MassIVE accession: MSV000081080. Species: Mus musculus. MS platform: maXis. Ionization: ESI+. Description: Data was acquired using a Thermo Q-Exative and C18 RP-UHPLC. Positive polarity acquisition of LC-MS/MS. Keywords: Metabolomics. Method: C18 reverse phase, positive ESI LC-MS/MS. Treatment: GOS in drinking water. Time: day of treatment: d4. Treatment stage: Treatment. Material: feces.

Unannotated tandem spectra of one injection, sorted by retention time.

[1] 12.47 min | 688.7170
DOMINANT (>70%): 688.7211
MINOR (10-30%): 148.9835 199.0572 201.0874 216.1480 217.0813 254.0607 281.8616 380.2504 428.2695 438.2916 484.9787 496.8667 504.3347 651.9275 652.4618 652.9634 663.4237 684.2610 685.4680 686.2385 686.9639

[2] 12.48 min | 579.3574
DOMINANT (>70%): 579.3560
MINOR (10-30%): 90.9753 327.2309 373.2387 429.2001 441.2223
TRACE (<10%): 153.0904 159.9771 177.0161 184.9855 199.0628 241.0470 260.0815 273.1128 277.0794 304.9825 328.2347 335.1549 351.0209 380.7701 409.1680 443.2541

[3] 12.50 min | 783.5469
DOMINANT (>70%): 783.5463
TRACE (<10%): 215.1526 250.1939 284.1794 327.2249 331.2107 371.2376 380.2488 438.2915 447.3073 467.3064 467.8187 496.3370 496.8409 526.8561 554.3674 621.4248 641.4538 679.4633 743.5092 764.2052 765.2018

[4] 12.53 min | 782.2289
DOMINANT (>70%): 409.2673
MAJOR (30-70%): 99.0800 175.1421 247.8256 313.2014 380.2537 389.2520 438.2926 447.2877 467.3115 487.3302 496.8376 505.3328 525.3537 526.3593 554.8914 563.3928 612.9233 621.4291 691.0018 737.5058 780.2773

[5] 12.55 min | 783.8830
DOMINANT (>70%): 783.8826
TRACE (<10%): 115.0794 117.0951 157.1013 175.1365 215.1492 233.1781 244.1687 390.2595 409.7728 438.2911 447.3042 468.8165 487.3270 496.3361 505.3386 525.3463 612.4257 612.9383 641.4540 711.4857 781.5380

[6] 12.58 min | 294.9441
DOMINANT (>70%): 115.9649
MAJOR (30-70%): 117.9609
MINOR (10-30%): 116.9737 121.9572 125.9632 133.9782 135.9325 135.9726 158.9637 196.1542 211.9478 220.0856 230.9660
TRACE (<10%): 86.1104 118.9627 119.9545 120.9603 129.9819 131.0607 172.0892 231.9679 247.9575

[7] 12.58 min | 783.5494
DOMINANT (>70%): 783.5463
TRACE (<10%): 186.1268 351.2263 408.2647 409.2790 437.7851 438.2936 438.7998 447.2946 467.3213 497.3373 525.3531 554.3738 563.3888 632.9466 641.4422 679.4629 699.9761 737.5247 747.2583 765.2640 778.0440

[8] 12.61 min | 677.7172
DOMINANT (>70%): 677.7140
MINOR (10-30%): 137.1100 238.1488 299.1923 342.2276 380.7554 410.2635 431.2790 449.9728 452.7941 467.3103 482.3192 487.8297 494.9684 508.3484 511.3244 532.3585 553.3676 598.9140 651.1982 665.4442 673.8810

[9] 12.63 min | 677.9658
DOMINANT (>70%): 677.9622
MINOR (10-30%): 186.1315 233.1745 409.7483 526.3510 634.4401 641.4493 656.4086 670.4485 675.4263
TRACE (<10%): 175.0381 297.0470 351.7182 450.3187 476.3113 484.3453 493.6560 555.8770 576.3666 674.2217 675.6523

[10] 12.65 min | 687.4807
DOMINANT (>70%): 177.1195 374.2434 382.2621 409.2803 438.2995 481.3138 484.6560 497.8921 569.9178 599.8826 632.9586 654.5406 666.9836
MAJOR (30-70%): 233.1775 391.9148 405.9343 427.2674 470.3037 520.8353 525.3594 585.3936 634.4315

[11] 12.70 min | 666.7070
DOMINANT (>70%): 666.7045
MINOR (10-30%): 137.0027 158.9630 160.0602 179.1117 265.0457 268.0739 268.1846 274.1490 281.8486 352.2625 424.7966 430.1893 438.7875 449.2894 479.3221 496.3357 498.6636 516.3438 525.3450 554.3820 619.2241

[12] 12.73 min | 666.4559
DOMINANT (>70%): 666.4590
MAJOR (30-70%): 158.9688
MINOR (10-30%): 177.1271 248.8407 294.9476 329.2529 372.2380 395.2586 395.7567 416.8890 467.8061 496.8495 518.3332 522.0148 555.3842 562.3725 581.3087 591.9086 652.6846 662.4300 663.2042 664.4847

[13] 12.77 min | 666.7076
DOMINANT (>70%): 666.7073
MINOR (10-30%): 89.0591 158.9643 452.2947 526.8394 576.4808 584.3967 663.7265 664.4347
TRACE (<10%): 90.9793 359.2214 380.2549 395.2588 437.3439 448.2704 459.8047 467.3120 467.8134 582.9087 614.4203 643.4238 663.9727

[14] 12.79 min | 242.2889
DOMINANT (>70%): 142.1615 242.2878
MINOR (10-30%): 101.1187 184.2097 184.2305 186.2218 198.0518
TRACE (<10%): 48.0290 97.0739 100.1132 114.9604 128.1466 130.1563 140.1056 143.1480 143.1646 165.0712 174.9748 185.2156 187.2367 195.0918 211.0638

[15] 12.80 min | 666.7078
DOMINANT (>70%): 666.7089
MINOR (10-30%): 511.3329
TRACE (<10%): 101.0608 118.0978 158.9655 162.9993 201.1130 337.2096 375.3206 386.1621 410.7705 437.7804 446.2900 455.3098 473.9837 496.3309 517.3434 524.9213 585.3661 607.2321 611.4081 614.4053

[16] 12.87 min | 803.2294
DOMINANT (>70%): 803.2310
MINOR (10-30%): 90.9736 99.0920 174.9987 226.9494 257.1154 313.2054 351.7288 387.8951 397.1426 409.2654 496.3304 525.8503 563.3889 677.7311 724.9861 769.0465 783.1744 783.5527 783.8658 795.5457 796.4319

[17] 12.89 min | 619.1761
DOMINANT (>70%): 270.0013 477.9918 540.0154
MAJOR (30-70%): 184.8832 253.1526 274.1098 277.0006 291.2407 321.1265 344.2311 387.2102 393.9935 415.9773 476.0015 486.1669 539.9628 540.0922 549.2505 558.0068 574.7449 612.4316 617.4312

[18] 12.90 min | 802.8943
DOMINANT (>70%): 802.8948
MINOR (10-30%): 186.1256 313.2170 313.6992 408.2883 437.2939 438.8033 467.3119 496.8274 497.3283 505.3479 525.3566 553.3482 553.8874 554.3835 579.3048 641.9420 677.4613 690.5215 772.4510 784.0417 795.5505

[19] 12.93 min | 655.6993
DOMINANT (>70%): 655.7037
MINOR (10-30%): 157.1261 190.9106 217.0025 221.0124 253.9089 256.0675 311.1654 343.2265 351.1737 373.2414 431.2817 455.1571 459.1739 467.3175 475.3090 487.3438 489.3328 526.8726 584.4070 592.4264 629.2122

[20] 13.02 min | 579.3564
DOMINANT (>70%): 579.3599
MINOR (10-30%): 164.0000 175.0325 237.0451 289.1202 327.2292 341.2034 373.2431 467.2641 533.2062
TRACE (<10%): 158.9684 164.9152 167.0641 201.1185 205.0421 255.0674 277.0926 345.2417 358.2156 439.2494 516.4286 576.4177

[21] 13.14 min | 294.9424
DOMINANT (>70%): 115.9654
MAJOR (30-70%): 117.9614
MINOR (10-30%): 119.9574 133.9753 133.9989 211.9473 254.1462
TRACE (<10%): 90.9753 97.9552 116.9674 117.8881 121.9545 127.9565 156.9964 158.9658 170.0710 172.0861 197.1127 220.1382 237.1185 247.1405 255.1677

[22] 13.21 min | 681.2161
DOMINANT (>70%): 681.2202
MINOR (10-30%): 159.0982 221.0061 343.2292 388.7442 410.7256 415.9392 419.2623 438.2968 439.1035 453.3134 468.3087 488.3159 495.9630 576.3937 641.4337 643.4227 645.1182 666.4583 676.9947 678.0089 678.3024

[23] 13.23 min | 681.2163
DOMINANT (>70%): 681.2194
MINOR (10-30%): 196.7751 202.1347 207.0167 248.0226 323.6994 343.2155 351.7323 373.1703 380.7546 393.2531 408.7740 435.9434 459.9618 502.6530 525.3527 526.8537 532.0179 533.3531 583.3975 591.4390 665.4683

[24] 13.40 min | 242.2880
DOMINANT (>70%): 142.1604
MAJOR (30-70%): 242.2851
MINOR (10-30%): 100.1137 130.1635 141.9847 152.0639 186.2261
TRACE (<10%): 75.9246 82.0598 101.1166 114.9559 128.1499 130.0722 148.9640 184.2091 185.1315 187.2297 198.2194 199.2367 209.1156 211.8845 228.9012

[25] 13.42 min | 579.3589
DOMINANT (>70%): 579.3590
MINOR (10-30%): 63.9835 90.9772 167.1231 203.0714 228.9132 237.8875 252.0272 255.0660 278.1923 327.2284 343.2940 374.2426 409.2523 445.1374 466.0486
TRACE (<10%): 211.0721 276.9966 291.1280 353.2625 417.1808 442.2090

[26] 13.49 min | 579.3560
DOMINANT (>70%): 579.3572
MINOR (10-30%): 112.9593 139.0416 162.9962 177.0107 221.0094 232.1399 315.1479 325.2359 327.2305 343.2243 344.2219 373.2309 444.1422 445.1635 515.0706 577.2920
TRACE (<10%): 262.0186 295.0729 305.2605 441.1977 515.2646

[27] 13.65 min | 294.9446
DOMINANT (>70%): 115.9650 117.9609
MINOR (10-30%): 104.9937 118.9622 121.9530 133.9748 158.9666 211.9679
TRACE (<10%): 45.9078 78.8806 90.9809 100.1120 119.9546 132.0505 137.9215 154.9661 172.0922 187.9724 192.0141 213.8635 231.9501 249.9734

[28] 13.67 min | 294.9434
DOMINANT (>70%): 115.9652 117.9626
MAJOR (30-70%): 133.9775
MINOR (10-30%): 83.0554 91.8632 99.9508 118.9646 119.9593 125.9878 135.9685 140.0069 146.9622 148.9620 158.9696 161.0706 173.0240 199.0746 211.9585 229.9594 247.9676 254.2886 279.1023

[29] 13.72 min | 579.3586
DOMINANT (>70%): 579.3569
MINOR (10-30%): 327.2284 441.1192 490.0542 536.8495
TRACE (<10%): 175.0067 175.0356 177.0188 218.9900 229.0433 285.0521 333.0012 343.2841 373.1022 373.2338 373.2943 381.3338 439.1132 445.1365 446.2697 481.1308 531.3456

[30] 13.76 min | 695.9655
DOMINANT (>70%): 695.9675
MINOR (10-30%): 253.1646 289.1604 312.0632 323.6917 357.2109 380.2442 395.7473 410.2650 439.2767 449.9533 467.2967 513.3325 526.3679 532.0294 532.6945 537.6889 554.8753 562.3741 563.3754 634.7756 694.4300

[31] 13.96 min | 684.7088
DOMINANT (>70%): 684.7110
MINOR (10-30%): 90.9742 163.0014 186.1232 246.1227 275.8099 312.9348 337.1042 366.7457 401.9128 411.2686 458.2989 468.3287 474.3061 484.6574 495.3163 541.3414 563.3885 598.3945 605.3788 614.7516 662.4399

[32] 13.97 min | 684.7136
DOMINANT (>70%): 684.7114
MAJOR (30-70%): 474.3022
MINOR (10-30%): 99.0788 122.0235 255.1774 271.1551 315.2026 366.7422 438.7902 445.1678 446.3094 447.2787 451.1245 460.3060 505.3248 517.3223 553.8508 565.0415 634.7663 638.2370 642.4173 651.5290
